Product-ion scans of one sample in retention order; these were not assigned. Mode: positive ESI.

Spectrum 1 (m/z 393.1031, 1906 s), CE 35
127.0782 / 63; 187.0959 / 34; 213.0616 / 122; 231.1191 / 140; 248.9871 / 41; 273.0414 / 145; 291.0988 / 650; 338.6946 / 20; 357.0638 / 211; 374.9476 / 999

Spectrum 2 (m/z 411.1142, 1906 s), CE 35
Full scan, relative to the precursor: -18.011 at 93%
295.1041 / 72; 325.0928 / 63; 351.2397 / 112; 354.9686 / 99; 367.0828 / 240; 382.9573 / 94; 393.3301 / 312; 395.0023 / 999; 395.9973 / 254; 399.1891 / 72

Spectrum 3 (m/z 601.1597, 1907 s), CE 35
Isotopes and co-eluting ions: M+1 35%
294.9671 / 22; 319.0179 / 51; 360.9094 / 35; 362.8916 / 28; 378.9543 / 172; 404.9225 / 50; 464.9526 / 999; 515.0571 / 84; 557.1718 / 21; 583.2719 / 37

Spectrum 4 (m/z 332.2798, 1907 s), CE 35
132.0628 / 49; 296.1812 / 40; 314.2578 / 999

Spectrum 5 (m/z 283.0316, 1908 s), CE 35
218.9012 / 25; 236.9649 / 12; 247.2444 / 30; 251.0204 / 87; 264.1667 / 18; 265.2416 / 75; 266.1110 / 131; 267.0671 / 999; 268.1486 / 35; 269.1384 / 13

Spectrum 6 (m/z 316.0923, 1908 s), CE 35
208.0602 / 97; 255.2214 / 105; 261.2519 / 123; 269.8918 / 120; 274.9339 / 175; 279.2801 / 272; 288.2214 / 130; 297.2502 / 999; 298.2764 / 592; 307.1342 / 107

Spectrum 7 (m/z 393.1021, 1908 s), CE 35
127.1206 / 91; 149.0377 / 50; 213.0348 / 132; 231.0147 / 137; 248.8392 / 54; 273.1297 / 163; 291.0930 / 582; 357.1168 / 204; 374.9921 / 999; 378.0423 / 37

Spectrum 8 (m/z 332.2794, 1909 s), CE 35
132.1682 / 59; 296.3170 / 53; 314.2334 / 999

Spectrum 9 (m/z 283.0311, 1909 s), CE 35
209.0174 / 11; 219.0141 / 30; 247.1558 / 27; 251.0595 / 56; 265.1303 / 57; 266.1971 / 154; 267.0300 / 999; 268.0030 / 24; 269.0035 / 12

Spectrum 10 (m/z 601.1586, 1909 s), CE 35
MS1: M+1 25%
318.9354 / 48; 378.9689 / 184; 404.9172 / 42; 413.0482 / 59; 456.8759 / 41; 464.8997 / 999; 479.1516 / 48; 515.0834 / 137; 583.0878 / 153; 585.5159 / 49

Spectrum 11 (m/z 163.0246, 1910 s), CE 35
73.0697 / 84; 81.0916 / 324; 87.1082 / 50; 91.1023 / 89; 103.0242 / 25; 107.1232 / 26; 111.1381 / 35; 113.0652 / 32; 119.0403 / 62; 121.0285 / 999

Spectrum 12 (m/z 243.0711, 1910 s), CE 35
196.9382 / 107; 201.0307 / 57; 202.0138 / 239; 207.1390 / 66; 211.0553 / 68; 215.0909 / 72; 225.2493 / 999; 227.7765 / 76; 234.1310 / 87; 235.2883 / 213

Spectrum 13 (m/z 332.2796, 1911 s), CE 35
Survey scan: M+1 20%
132.1628 / 68; 254.2617 / 11; 278.2927 / 11; 296.3257 / 51; 314.3054 / 999

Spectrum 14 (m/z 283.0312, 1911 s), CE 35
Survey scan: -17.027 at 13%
208.9659 / 12; 219.0826 / 16; 247.2436 / 21; 250.2066 / 12; 251.0552 / 60; 264.9814 / 37; 266.0185 / 163; 267.0013 / 999; 268.0366 / 45

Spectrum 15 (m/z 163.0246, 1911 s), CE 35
73.0482 / 57; 83.1175 / 29; 87.0542 / 41; 91.1106 / 84; 99.0930 / 20; 103.0579 / 23; 111.0451 / 31; 118.9630 / 65; 121.0087 / 999; 145.0282 / 19

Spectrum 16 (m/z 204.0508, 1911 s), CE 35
161.9399 / 258; 162.9153 / 183; 166.0600 / 190; 167.0611 / 242; 176.1009 / 999; 177.0295 / 885; 179.2209 / 301; 190.7954 / 225; 191.7861 / 152; 194.0271 / 149

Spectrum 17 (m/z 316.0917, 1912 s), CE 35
132.1340 / 174; 261.0576 / 253; 270.0627 / 228; 273.1135 / 297; 279.2886 / 547; 280.2581 / 336; 288.1927 / 164; 294.1649 / 217; 297.2469 / 999; 298.1830 / 498

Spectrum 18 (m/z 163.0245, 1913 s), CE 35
73.0916 / 58; 81.1144 / 412; 87.0370 / 43; 91.1135 / 82; 93.0932 / 21; 111.1363 / 35; 113.0726 / 47; 119.0160 / 72; 120.9531 / 999; 145.1296 / 23

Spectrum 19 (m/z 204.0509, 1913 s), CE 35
133.1499 / 194; 148.1495 / 658; 150.1701 / 257; 163.0915 / 418; 166.1277 / 271; 176.0668 / 588; 177.0983 / 999; 186.0240 / 216; 194.0821 / 360; 195.0493 / 240

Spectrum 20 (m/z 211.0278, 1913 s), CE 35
105.1076 / 99; 169.1535 / 310; 169.9571 / 145; 175.1863 / 129; 179.0779 / 74; 182.0339 / 110; 183.0257 / 112; 190.0038 / 374; 193.0652 / 260; 195.0093 / 999

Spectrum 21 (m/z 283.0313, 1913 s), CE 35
208.9964 / 17; 237.0131 / 11; 247.1692 / 14; 250.0132 / 12; 251.0704 / 79; 265.3160 / 50; 266.2300 / 204; 267.0086 / 999; 268.1122 / 42

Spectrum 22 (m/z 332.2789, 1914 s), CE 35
132.1565 / 68; 254.3646 / 25; 278.4142 / 12; 296.2472 / 72; 314.2623 / 999

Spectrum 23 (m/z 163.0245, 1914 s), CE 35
73.1049 / 42; 87.0363 / 47; 93.0152 / 18; 99.1126 / 26; 103.0161 / 17; 105.0550 / 20; 111.1380 / 39; 113.0752 / 45; 119.0824 / 73; 121.0305 / 999

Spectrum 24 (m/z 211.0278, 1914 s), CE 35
153.0787 / 125; 169.1942 / 142; 169.9735 / 220; 182.2095 / 250; 183.1926 / 203; 190.2414 / 403; 193.0395 / 289; 195.0160 / 999; 195.9353 / 169; 197.0942 / 197

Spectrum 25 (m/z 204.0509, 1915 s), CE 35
137.9956 / 79; 161.1247 / 199; 162.9385 / 115; 166.1316 / 120; 168.1558 / 182; 175.9832 / 999; 177.0933 / 421; 186.0947 / 140; 194.2391 / 109; 195.0392 / 289

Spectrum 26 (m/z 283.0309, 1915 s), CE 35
208.8176 / 20; 218.8911 / 14; 247.2192 / 26; 250.2780 / 17; 251.1599 / 59; 265.1540 / 68; 266.1444 / 193; 267.0686 / 999; 268.0845 / 26; 269.0117 / 11

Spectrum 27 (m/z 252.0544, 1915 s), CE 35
151.0873 / 151; 206.1814 / 103; 207.1713 / 676; 209.9613 / 128; 211.0543 / 694; 223.1490 / 107; 228.9367 / 244; 236.2140 / 129; 242.8039 / 157; 243.8028 / 999

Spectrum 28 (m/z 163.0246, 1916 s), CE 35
73.0205 / 40; 81.1057 / 424; 87.1204 / 33; 91.1100 / 74; 99.1380 / 21; 104.9873 / 18; 111.0591 / 38; 113.1213 / 40; 119.0025 / 63; 120.9773 / 999

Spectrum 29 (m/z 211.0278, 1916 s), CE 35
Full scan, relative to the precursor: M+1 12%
155.1324 / 118; 169.1192 / 385; 170.1882 / 170; 182.0697 / 247; 183.0892 / 129; 189.8730 / 288; 193.1052 / 347; 194.2467 / 137; 195.0980 / 999; 197.0774 / 158

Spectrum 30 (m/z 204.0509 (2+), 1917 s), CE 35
163.0775 / 351; 166.0987 / 278; 169.9447 / 170; 176.0674 / 999; 177.0468 / 382; 178.9784 / 347; 183.0421 / 666; 186.1360 / 381; 192.1551 / 175; 195.0783 / 167

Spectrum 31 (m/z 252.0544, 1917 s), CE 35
206.0918 / 129; 207.1523 / 605; 208.1341 / 106; 209.0124 / 88; 211.0081 / 999; 229.1196 / 103; 234.2435 / 274; 238.0987 / 81; 243.1701 / 256; 243.8337 / 253

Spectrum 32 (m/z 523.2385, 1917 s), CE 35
310.9384 / 808; 311.8738 / 152; 312.8521 / 999; 359.1122 / 67; 361.0867 / 126; 476.8476 / 103; 481.8362 / 170; 504.3835 / 66; 505.1017 / 200; 506.9241 / 82

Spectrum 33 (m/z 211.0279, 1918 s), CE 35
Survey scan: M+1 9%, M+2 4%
155.1224 / 80; 170.1785 / 105; 179.1268 / 72; 181.1677 / 98; 182.9914 / 108; 187.8313 / 90; 189.9489 / 523; 193.1734 / 220; 195.0096 / 999; 197.0019 / 128

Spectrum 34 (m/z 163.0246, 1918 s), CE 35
73.0377 / 41; 81.0838 / 356; 87.0256 / 30; 91.1226 / 63; 99.0850 / 18; 105.0728 / 15; 111.0809 / 33; 113.1061 / 41; 119.0757 / 67; 120.9682 / 999

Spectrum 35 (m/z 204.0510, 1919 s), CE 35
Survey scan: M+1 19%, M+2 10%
161.0556 / 206; 161.8852 / 292; 163.0003 / 432; 167.0709 / 164; 168.1503 / 342; 169.0948 / 278; 176.1075 / 999; 177.0585 / 582; 183.1870 / 412; 186.1137 / 661

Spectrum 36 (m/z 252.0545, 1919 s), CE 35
151.0137 / 121; 205.9317 / 130; 207.0932 / 808; 208.1879 / 121; 211.0733 / 999; 228.9805 / 246; 233.1616 / 170; 234.1391 / 326; 235.1951 / 104; 236.1623 / 197

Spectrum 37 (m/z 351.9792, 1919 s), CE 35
263.0718 / 373; 291.0674 / 400; 305.1875 / 333; 309.2219 / 405; 323.0043 / 556; 324.1833 / 419; 333.2441 / 999; 334.2183 / 598; 336.0078 / 966; 337.0989 / 870

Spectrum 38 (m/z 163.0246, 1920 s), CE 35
81.0989 / 387; 87.0558 / 39; 91.1244 / 78; 103.0594 / 24; 105.0527 / 16; 111.1526 / 41; 113.1360 / 42; 119.0512 / 71; 120.9922 / 999; 145.1042 / 18

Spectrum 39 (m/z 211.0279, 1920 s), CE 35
151.0682 / 58; 167.0250 / 69; 170.0943 / 94; 175.1637 / 72; 179.0920 / 75; 183.1012 / 89; 193.1197 / 312; 194.2245 / 84; 195.0711 / 999; 196.0661 / 138

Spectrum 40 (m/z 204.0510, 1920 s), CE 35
144.1463 / 124; 161.9948 / 115; 168.0713 / 128; 169.8370 / 128; 175.9417 / 999; 176.9892 / 415; 183.1903 / 185; 186.1757 / 136; 191.9170 / 202; 195.1773 / 149

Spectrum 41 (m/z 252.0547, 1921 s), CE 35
130.0497 / 97; 176.0366 / 86; 207.2150 / 671; 210.1586 / 121; 211.0159 / 999; 223.0160 / 91; 229.2005 / 109; 234.1699 / 228; 235.9349 / 133; 242.8748 / 194

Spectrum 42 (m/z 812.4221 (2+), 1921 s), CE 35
666.7545 / 112; 680.6585 / 426; 681.4867 / 174; 723.6031 / 118; 737.2477 / 999; 738.1069 / 309; 788.8524 / 130; 794.3027 / 116; 1165.4927 / 95; 1166.5740 / 140

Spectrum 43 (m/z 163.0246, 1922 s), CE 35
81.0925 / 355; 93.0808 / 12; 102.9675 / 21; 105.0806 / 17; 107.1472 / 17; 111.1506 / 33; 113.1416 / 37; 119.0618 / 67; 120.9861 / 999; 145.1195 / 16

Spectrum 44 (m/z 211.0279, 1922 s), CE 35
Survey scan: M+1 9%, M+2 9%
141.0786 / 126; 165.0867 / 116; 169.1743 / 136; 183.0386 / 136; 190.0645 / 362; 193.1486 / 307; 195.0181 / 999; 196.1808 / 151; 196.9594 / 203; 198.9025 / 83

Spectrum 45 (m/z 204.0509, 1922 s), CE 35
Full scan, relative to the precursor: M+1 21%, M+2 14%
129.9972 / 181; 162.9701 / 230; 168.0908 / 316; 176.0332 / 999; 177.0567 / 692; 183.1272 / 325; 186.1657 / 164; 192.0298 / 764; 192.9000 / 153; 195.9831 / 208

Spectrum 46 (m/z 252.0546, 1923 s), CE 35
207.1016 / 640; 210.9713 / 999; 224.1941 / 110; 229.0309 / 220; 234.0217 / 389; 236.0952 / 216; 237.1279 / 86; 242.8925 / 417; 243.8685 / 723; 246.0307 / 108

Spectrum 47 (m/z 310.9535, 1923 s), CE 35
147.0397 / 124; 189.0127 / 607; 236.9100 / 577; 246.1548 / 118; 246.9992 / 149; 252.8963 / 364; 264.8763 / 200; 269.8061 / 999; 282.0813 / 140; 295.0283 / 240

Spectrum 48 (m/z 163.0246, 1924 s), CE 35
87.0604 / 45; 91.1176 / 69; 103.0871 / 15; 105.0978 / 15; 107.1356 / 16; 111.0116 / 31; 119.0252 / 63; 120.9583 / 999; 145.1899 / 14

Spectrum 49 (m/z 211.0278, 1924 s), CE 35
151.0931 / 121; 169.1469 / 95; 170.0166 / 108; 181.9410 / 269; 183.0939 / 234; 193.0386 / 245; 194.0812 / 128; 194.9933 / 999; 197.1430 / 223; 199.1056 / 214

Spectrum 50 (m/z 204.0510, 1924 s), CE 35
160.1497 / 105; 163.0903 / 382; 173.8590 / 141; 176.0406 / 999; 177.0735 / 437; 179.1429 / 205; 183.1936 / 240; 185.8298 / 691; 187.2061 / 111; 191.8987 / 215

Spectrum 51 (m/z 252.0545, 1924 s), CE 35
175.8352 / 62; 207.1028 / 607; 208.1123 / 59; 210.9929 / 999; 224.0327 / 170; 228.8165 / 142; 234.1364 / 168; 235.7325 / 203; 242.9768 / 188; 243.7764 / 486

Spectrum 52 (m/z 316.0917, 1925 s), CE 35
256.8252 / 211; 261.0875 / 237; 268.9437 / 269; 273.2134 / 226; 274.3115 / 228; 274.9289 / 303; 279.2399 / 180; 280.3360 / 463; 287.8682 / 325; 298.2537 / 999

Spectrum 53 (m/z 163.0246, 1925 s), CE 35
73.0487 / 155; 81.1018 / 270; 87.1146 / 36; 91.0447 / 70; 99.0179 / 23; 103.0460 / 21; 111.0111 / 35; 113.0835 / 52; 119.0267 / 61; 120.9427 / 999

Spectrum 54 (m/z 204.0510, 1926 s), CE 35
132.0477 / 216; 155.9350 / 153; 163.1119 / 856; 168.0539 / 188; 176.0372 / 999; 177.0012 / 445; 178.9947 / 219; 182.9532 / 539; 186.0819 / 196; 195.1256 / 294

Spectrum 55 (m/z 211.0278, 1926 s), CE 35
140.9677 / 122; 151.1698 / 155; 155.1473 / 143; 170.0017 / 100; 179.1761 / 100; 189.9657 / 382; 193.1394 / 275; 195.1192 / 999; 197.1660 / 221; 198.9665 / 110

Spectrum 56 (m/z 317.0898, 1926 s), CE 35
271.1748 / 422; 272.9151 / 227; 275.9933 / 224; 280.2350 / 293; 281.2555 / 168; 288.9205 / 149; 290.0142 / 160; 293.7469 / 156; 298.2842 / 999; 299.2162 / 544

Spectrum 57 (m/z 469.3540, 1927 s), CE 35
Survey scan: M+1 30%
352.9187 / 143; 355.1017 / 187; 423.4234 / 96; 424.9337 / 708; 426.0321 / 410; 428.0592 / 141; 450.9793 / 347; 453.0429 / 999; 453.9840 / 693; 460.2773 / 198

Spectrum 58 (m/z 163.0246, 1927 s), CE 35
73.0609 / 435; 81.0796 / 211; 87.1026 / 46; 89.0066 / 20; 91.0459 / 92; 105.1126 / 22; 111.0419 / 41; 113.1213 / 137; 118.9892 / 60; 120.9939 / 999

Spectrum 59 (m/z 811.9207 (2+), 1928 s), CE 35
666.2355 / 90; 679.9002 / 115; 680.6479 / 518; 722.7983 / 112; 736.5654 / 331; 737.1739 / 999; 788.3254 / 158; 793.6816 / 101; 802.2261 / 90; 1165.5280 / 191

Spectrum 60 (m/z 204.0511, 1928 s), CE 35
137.9794 / 74; 166.0460 / 299; 169.8327 / 74; 176.1446 / 999; 177.0602 / 478; 179.0935 / 81; 186.0395 / 79; 189.2006 / 90; 194.0879 / 175; 194.8529 / 98

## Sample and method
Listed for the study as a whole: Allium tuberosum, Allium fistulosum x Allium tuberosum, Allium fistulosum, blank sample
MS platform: LTQ-FT (Thermo Fisher Scientific)
Sample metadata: tissue: leaf; cultivar: Nakamidori; organism: Allium fistulosum x Allium tuberosum
Dataset: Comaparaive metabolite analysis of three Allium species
